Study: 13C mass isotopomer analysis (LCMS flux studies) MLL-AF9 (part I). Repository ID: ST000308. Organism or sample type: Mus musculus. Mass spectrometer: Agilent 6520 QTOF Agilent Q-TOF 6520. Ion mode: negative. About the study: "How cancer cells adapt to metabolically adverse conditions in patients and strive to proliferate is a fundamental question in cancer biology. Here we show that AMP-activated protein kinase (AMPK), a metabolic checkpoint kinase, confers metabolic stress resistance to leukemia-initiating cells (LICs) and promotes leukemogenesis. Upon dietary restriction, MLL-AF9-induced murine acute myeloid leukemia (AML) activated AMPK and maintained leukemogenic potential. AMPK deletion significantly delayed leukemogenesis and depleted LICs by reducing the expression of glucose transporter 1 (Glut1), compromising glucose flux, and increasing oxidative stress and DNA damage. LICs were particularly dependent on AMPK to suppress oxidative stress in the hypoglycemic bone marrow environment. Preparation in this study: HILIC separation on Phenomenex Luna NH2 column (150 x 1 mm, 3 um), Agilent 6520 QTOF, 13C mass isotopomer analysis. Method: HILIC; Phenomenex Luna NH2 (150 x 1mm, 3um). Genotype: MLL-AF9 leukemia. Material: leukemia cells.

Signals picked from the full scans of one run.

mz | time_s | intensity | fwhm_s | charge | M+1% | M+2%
263.005 | 908 | 2.0e3 | 11 | - | - | -
476.063 | 908 | 1.7e3 | 6 | - | - | -
566.253 | 908 | 1.5e3 | 7 | - | - | -
522.041 | 909 | 5.2e3 | 8 | - | - | -
306.989 | 909 | 3.9e3 | 11 | - | - | -
127.076 | 909 | 3.8e3 | 7 | - | - | -
603.003 | 909 | 3.4e3 | 9 | - | - | -
643.023 | 909 | 3.0e3 | 7 | - | - | -
1131.103 | 909 | 2.7e3 | 5 | 1 | 38 | -
453.018 | 909 | 2.5e3 | 8 | 1 | 25 | -
917.923 | 909 | 1.7e3 | 9 | 1 | 71 | -
618.084 | 910 | 6.1e3 | 9 | 1 | 27 | -
404.041 | 910 | 4.6e3 | 10 | - | - | -
194.927 | 910 | 4.1e3 | 6 | - | - | -
156.929 | 910 | 3.1e3 | 7 | - | - | -
216.910 | 910 | 2.8e3 | 6 | - | - | -
669.022 | 910 | 2.2e3 | 8 | 1 | 29 | -
320.978 | 910 | 2.1e3 | 10 | - | - | -
706.976 | 910 | 1.5e3 | 7 | - | - | -
700.972 | 910 | 1.5e3 | 5 | - | - | -
212.960 | 911 | 5.3e3 | 8 | - | - | -
78.959 | 911 | 1.9e3 | 15 | - | - | -
241.008 | 911 | 1.8e3 | 7 | - | - | -
146.043 | 911 | 1.6e3 | 19 | - | - | -
343.019 | 912 | 3.2e3 | 6 | - | - | -
523.047 | 912 | 2.7e3 | 7 | - | - | -
378.023 | 912 | 1.6e3 | 7 | - | - | -
401.024 | 913 | 5.3e3 | 9 | 1 | 16 | -
268.974 | 913 | 4.7e3 | 6 | - | - | -
664.115 | 913 | 4.6e3 | 9 | 1 | 27 | -
138.979 | 913 | 3.7e3 | 31 | - | - | -
348.957 | 913 | 2.6e3 | 5 | - | - | -
176.933 | 913 | 2.3e3 | 8 | - | - | -
172.011 | 913 | 2.1e3 | 9 | - | - | -
378.976 | 913 | 2.1e3 | 7 | - | - | -
405.037 | 913 | 1.5e3 | 9 | - | - | -
431.035 | 914 | 3.1e3 | 8 | - | - | -
349.054 | 914 | 2.9e3 | 10 | - | - | -
243.025 | 914 | 2.3e3 | 7 | - | - | -
560.074 | 914 | 1.7e3 | 12 | - | - | -
